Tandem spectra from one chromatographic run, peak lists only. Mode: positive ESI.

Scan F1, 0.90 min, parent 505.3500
m/z 105.0716;6 227.1208;5 445.1374;8 505.3425;100.

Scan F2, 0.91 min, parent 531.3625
m/z 531.1248;11 531.1524;8 531.2386;4 531.2679;11 531.3007;13 531.3216;23 531.3563;100.

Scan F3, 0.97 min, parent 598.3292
m/z 88.1129;15 511.2248;6 511.2455;3 598.3218;100.

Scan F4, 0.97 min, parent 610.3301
m/z 100.1124;12 355.0712;14 393.1461;16 445.9410;1 490.1466;1 511.2276;39 610.3333;100.

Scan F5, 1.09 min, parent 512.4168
m/z 133.0846;2 184.0720;11 468.3544;3 476.3868;6 495.2080;20 495.2242;41 512.4138;100.

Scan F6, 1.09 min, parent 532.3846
m/z 104.1063;3 165.0902;2 277.2182;1 403.2280;7 473.2313;3 515.3548;27 532.3835;100.

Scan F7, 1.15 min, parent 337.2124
m/z 59.0619;73 172.9524;32 216.9465;18 337.2163;100.

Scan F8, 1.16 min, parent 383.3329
m/z 171.1224;5 218.9489;4 271.1476;4 301.1403;100 322.9961;20 383.3304;55.

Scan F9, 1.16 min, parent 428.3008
m/z 88.1113;5 100.1167;10 205.1040;3 271.1527;37 367.9840;21 383.2829;17 428.2999;100.

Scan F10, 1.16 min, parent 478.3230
m/z 88.1168;8 337.2563;16 337.2745;100 434.2717;27 460.2040;6.

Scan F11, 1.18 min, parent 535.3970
m/z 339.2561;29 414.9578;2 464.3736;6 476.2523;10 535.4029;100.

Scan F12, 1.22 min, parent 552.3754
m/z 59.0616;4 184.0694;8 184.0814;7 476.3133;20 494.3250;100 552.3809;31.

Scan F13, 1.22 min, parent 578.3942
m/z 184.0739;17 502.3237;6 520.3400;100 578.3953;17.

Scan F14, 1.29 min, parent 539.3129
m/z 104.1074;13 319.1953;3 319.2129;3 337.2742;6 455.2082;10 502.2588;5 502.3221;15 503.4165;3 521.4186;7 539.3177;100.

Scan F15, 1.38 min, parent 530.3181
m/z 279.2281;3 317.2679;6 389.2701;23 459.2531;3 471.2480;14 471.2830;3 483.2527;3 513.3875;4 518.3203;9 530.3146;100.

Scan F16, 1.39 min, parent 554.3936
m/z 184.0732;39 496.3410;100 554.3963;20.

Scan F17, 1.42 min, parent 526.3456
m/z 104.1079;5 161.0183;3 337.2730;5 343.2830;3 385.2739;4 423.2507;2 467.2776;29 468.3380;2 509.3723;4 526.3522;100.

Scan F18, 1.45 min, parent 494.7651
m/z 184.0761;100 420.2449;16 459.3615;27 476.3163;22 476.3825;44 477.3749;33.

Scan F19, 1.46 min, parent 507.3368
m/z 105.0727;7 119.0499;3 249.1103;5 250.1260;4 366.2755;7 370.1737;4 425.1476;6 490.2359;35 496.3378;13 507.3377;100.

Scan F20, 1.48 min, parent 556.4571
m/z 184.0741;11 371.2300;12 379.2882;7 391.3539;9 497.3432;17 498.3496;67 503.4105;28 521.4220;100 526.3087;11 539.4302;43.

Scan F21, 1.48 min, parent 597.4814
m/z 104.1070;9 184.0740;21 478.3329;8 496.3425;100 497.3399;6 497.3498;7 498.3456;6 518.3334;5 535.2845;17 597.4820;32.

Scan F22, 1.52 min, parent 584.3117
m/z 184.0742;11 185.0697;6 421.2272;13 479.3248;7 496.3391;46 497.3481;100 524.3085;4 525.2681;5 567.4533;4 584.3173;60.

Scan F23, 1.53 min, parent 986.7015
m/z 459.2467;10 496.3387;5 497.3509;7 498.3561;4 518.3218;100 519.3203;4 520.3239;3 763.4817;8 986.7097;33.

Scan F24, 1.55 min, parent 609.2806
m/z 104.1055;7 297.0091;5 478.3291;13 493.2357;9 493.2512;10 496.3459;14 522.3627;3 549.2636;26 591.4648;14 609.2881;100.

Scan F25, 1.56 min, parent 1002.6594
m/z 104.1089;1 459.2514;1 478.3325;1 496.3417;6 510.3555;1 518.3271;3 754.9960;2 991.6848;16 992.6607;1 1002.6568;100.

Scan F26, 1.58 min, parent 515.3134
m/z 104.1077;10 162.9475;3 192.9607;2 240.0951;4 260.9276;2 419.2547;3 478.3387;4 485.7590;2 485.7787;1 515.3126;100.

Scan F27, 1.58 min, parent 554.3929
m/z 184.0730;13 478.3262;7 496.3405;100 554.3979;15.

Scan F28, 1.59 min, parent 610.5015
m/z 435.1581;35 479.3313;27 494.2425;38 523.3646;43 550.2578;33 557.4598;77 575.4767;100 593.4500;27 593.4860;48 610.5032;76.

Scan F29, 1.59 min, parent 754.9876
m/z 104.1095;6 184.0782;9 459.2538;16 478.3303;14 496.3315;18 496.3488;65 510.3515;5 518.3182;100 519.3233;4 754.9952;60.

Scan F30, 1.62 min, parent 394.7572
m/z 89.0616;45 112.9932;44 149.0225;34 184.0773;58 195.1248;58 295.1981;59 377.2559;97 377.2698;60 377.3181;40 377.3346;100.

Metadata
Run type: pooled QC
Method: QTOF positive mode
Project: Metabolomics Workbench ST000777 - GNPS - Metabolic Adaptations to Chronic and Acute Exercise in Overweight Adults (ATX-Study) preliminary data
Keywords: Metabolomics Workbench, ST000777, MS analysis
MassIVE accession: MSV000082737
